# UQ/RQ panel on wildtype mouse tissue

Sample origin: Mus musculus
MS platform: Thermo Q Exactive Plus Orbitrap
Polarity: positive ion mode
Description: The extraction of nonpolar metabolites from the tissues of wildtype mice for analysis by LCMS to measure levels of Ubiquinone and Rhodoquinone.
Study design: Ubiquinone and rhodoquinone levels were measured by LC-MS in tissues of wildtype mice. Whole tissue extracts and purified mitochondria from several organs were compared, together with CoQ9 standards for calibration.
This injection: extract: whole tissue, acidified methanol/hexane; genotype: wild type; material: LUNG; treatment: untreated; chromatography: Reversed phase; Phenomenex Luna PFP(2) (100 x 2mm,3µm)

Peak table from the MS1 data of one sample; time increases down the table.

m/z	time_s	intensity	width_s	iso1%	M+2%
708.507	177	5.3e4	1	44	-
817.463	177	4.4e4	1	-	-
625.394	177	4.3e4	1	-	-
680.482	177	3.9e4	3	49	-
669.421	177	3.8e4	1	-	-
713.446	177	2.9e4	1	-	-
789.548	178	3.5e4	5	-	-
860.519	178	2.8e4	3	-	-
748.538	178	3.0e4	6	-	-
818.612	178	2.6e4	5	-	-
860.511	179	2.3e4	3	-	-
763.596	186	2.6e4	13	-	-
860.520	187	3.3e4	51	65	-
729.419	188	6.1e4	4	41	-
773.443	188	4.2e4	3	-	-
701.409	188	4.0e4	4	-	-
748.540	188	2.9e4	6	-	-
601.522	192	3.2e4	10	38	-
773.447	192	4.9e4	2	-	-
642.370	192	4.2e4	2	-	-
625.394	192	3.1e4	3	-	-
730.427	192	2.4e4	2	-	-
763.618	194	2.7e4	10	-	-
818.588	194	2.5e4	13	-	-
798.544	195	2.8e4	17	-	-
708.508	201	2.8e4	7	-	-
748.539	202	2.6e4	9	-	-
773.445	211	6.1e4	4	-	-
680.482	211	5.5e4	10	47	-
708.511	211	4.7e4	12	44	-
817.465	211	4.0e4	4	-	-
669.420	211	2.8e4	4	54	-
801.686	211	2.3e4	8	-	-
818.613	213	2.6e4	22	-	-
763.596	214	2.4e4	6	-	-
742.573	216	2.3e4	10	-	-
763.617	216	3.1e4	15	-	-
818.589	224	2.5e4	20	-	-
876.547	233	2.3e4	28	-	-
858.535	235	2.7e4	10	-	-
889.578	235	2.5e4	19	-	-
830.571	236	2.7e4	12	-	-
709.509	236	2.5e4	7	-	-
774.445	237	3.7e4	2	-	-
864.558	237	3.1e4	10	-	-
949.548	237	2.7e4	2	59	-
623.504	238	5.6e4	14	50	-
800.667	238	3.3e4	14	-	-
889.553	238	3.2e4	9	-	-
862.516	238	2.7e4	3	-	-
909.536	238	2.5e4	5	-	-
890.578	238	2.3e4	14	-	-
799.683	239	6.8e4	12	-	-
856.585	239	6.8e4	11	68	-
774.554	239	6.1e4	6	-	-
625.517	239	5.2e4	16	-	-
763.499	239	4.6e4	4	-	-
652.544	239	3.7e4	20	-	-
676.530	239	2.7e4	12	-	-
653.551	239	4.8e4	16	-	-
816.719	239	4.6e4	10	-	-
765.530	239	3.6e4	7	-	-
734.843	239	3.0e4	7	-	-
692.554	239	2.9e4	9	-	-
828.556	239	2.3e4	10	-	-
655.567	239	2.3e4	22	-	-
762.488	240	4.5e4	5	-	-
734.354	240	2.6e4	9	-	-
802.567	240	2.3e4	19	-	-
726.549	240	3.6e4	18	44	-
681.487	240	2.9e4	9	-	-
734.299	240	2.9e4	13	69	-
626.520	240	2.5e4	12	-	-
872.719	241	6.1e4	10	55	-
764.539	241	6.1e4	20	-	-
824.628	241	5.6e4	16	55	-
822.616	241	5.1e4	12	54	-
928.778	241	3.9e4	10	-	-
821.605	241	2.8e4	7	-	-
870.706	242	3.8e4	7	-	-
606.556	242	2.6e4	4	-	-
826.590	242	2.3e4	6	-	-
688.513	242	6.3e4	12	-	-
773.583	242	5.2e4	9	-	-
749.529	242	4.7e4	16	-	-
833.589	242	4.7e4	12	-	-
717.566	242	3.5e4	31	-	-
774.571	243	6.3e4	30	-	-
824.614	243	5.5e4	5	-	-
614.493	243	3.2e4	4	-	-
660.492	243	2.5e4	9	-	-
649.431	243	3.0e4	7	-	-
848.616	243	2.5e4	12	-	-
743.565	244	2.9e4	6	-	-
900.776	244	2.3e4	4	-	-
801.500	245	4.3e4	7	-	-
775.445	245	3.9e4	6	-	-
701.540	245	2.4e4	8	-	-
709.503	245	4.3e4	7	-	-
689.528	245	2.6e4	4	-	-
873.746	245	2.4e4	6	-	-
878.495	246	2.4e4	10	-	-
674.499	246	2.3e4	8	-	-
899.770	247	2.3e4	3	-	-
691.445	247	3.4e4	6	-	-
773.569	247	3.3e4	3	-	-
881.757	247	2.4e4	4	-	-
662.442	247	2.4e4	5	-	-
644.496	248	6.1e4	29	-	-
906.510	248	5.3e4	6	32	-
602.511	248	3.6e4	6	-	-
691.456	248	2.6e4	7	-	-
723.484	248	3.2e4	7	-	-
694.022	248	2.8e4	6	-	-
689.513	249	3.1e4	13	-	-
939.732	249	2.8e4	4	-	-
679.447	250	5.2e4	4	-	-
600.473	250	4.7e4	28	-	-
787.457	250	3.2e4	5	-	-
696.524	250	2.4e4	7	-	-
832.621	250	4.1e4	14	-	-
703.540	250	3.6e4	7	-	-
635.988	250	3.5e4	9	-	-
698.527	250	2.9e4	7	-	-
715.555	250	2.8e4	4	-	-
619.963	250	2.7e4	12	-	-
668.534	250	2.6e4	10	-	-
610.497	250	2.5e4	12	-	-
671.487	250	2.3e4	5	-	-
686.533	251	5.6e4	15	-	-
700.553	251	5.2e4	7	-	-
635.513	251	3.3e4	5	-	-
845.516	251	3.2e4	19	-	-
687.526	251	3.1e4	7	-	-
694.464	251	2.7e4	14	-	-
752.068	251	2.6e4	10	-	-
670.527	251	2.5e4	7	-	-
781.080	251	2.5e4	8	-	-
710.474	251	2.5e4	5	-	-
935.556	251	2.4e4	4	-	-
658.507	251	5.8e4	17	-	-
614.482	251	5.1e4	22	-	-
700.542	251	4.9e4	14	-	-
635.414	251	4.8e4	4	-	-
737.470	251	4.4e4	5	-	-
633.509	251	4.1e4	6	-	-
705.500	251	3.8e4	4	-	-
887.703	251	3.7e4	4	-	-
827.592	251	2.8e4	6	-	-
810.103	251	2.7e4	7	-	-
854.575	251	2.3e4	10	-	-
673.505	252	5.0e4	6	-	-
612.506	252	4.6e4	14	34	-
707.026	252	4.5e4	12	-	-
766.515	252	4.4e4	9	-	-
678.005	252	4.3e4	12	-	-
745.563	252	3.0e4	4	-	-
721.472	253	5.6e4	15	-	-
736.044	253	4.8e4	12	29	-
656.385	253	4.6e4	24	-	-
666.438	253	3.4e4	7	-	-
839.648	253	3.2e4	7	-	-
743.557	253	2.6e4	6	-	-
979.703	253	2.4e4	4	-	-
794.087	253	3.7e4	12	-	-
681.502	253	3.0e4	10	-	-
801.487	254	6.7e4	12	-	-
607.394	254	6.5e4	4	-	-
819.472	254	5.3e4	13	-	-
659.526	254	5.2e4	10	-	-
953.725	254	5.0e4	6	-	-
629.490	254	4.4e4	21	-	-
667.399	254	3.9e4	11	-	-
616.468	254	3.7e4	28	-	-
665.009	254	3.6e4	9	-	-
833.439	254	3.3e4	16	-	-
844.624	254	2.9e4	6	-	-
714.550	254	2.8e4	15	-	-
750.525	254	2.7e4	5	-	-
841.559	254	2.6e4	7	-	-
600.347	254	2.5e4	9	-	-
607.387	255	6.2e4	6	-	-
783.589	255	5.6e4	6	-	-
764.556	255	5.5e4	8	80	-
899.669	255	5.1e4	9	-	-
656.520	255	5.1e4	10	-	-
758.464	255	4.4e4	15	-	-
687.517	255	4.4e4	3	-	-
802.617	255	4.2e4	13	-	-
843.593	255	3.8e4	7	-	-
824.664	255	3.0e4	4	-	-
816.640	255	3.0e4	14	-	-
627.485	255	2.8e4	7	-	-
728.412	255	2.7e4	13	-	-
744.439	255	2.6e4	18	-	-
662.525	255	5.8e4	7	-	-
688.523	255	5.5e4	12	-	-
822.607	255	4.1e4	11	84	-
617.505	255	3.7e4	16	-	-
968.656	256	5.9e4	12	86	-
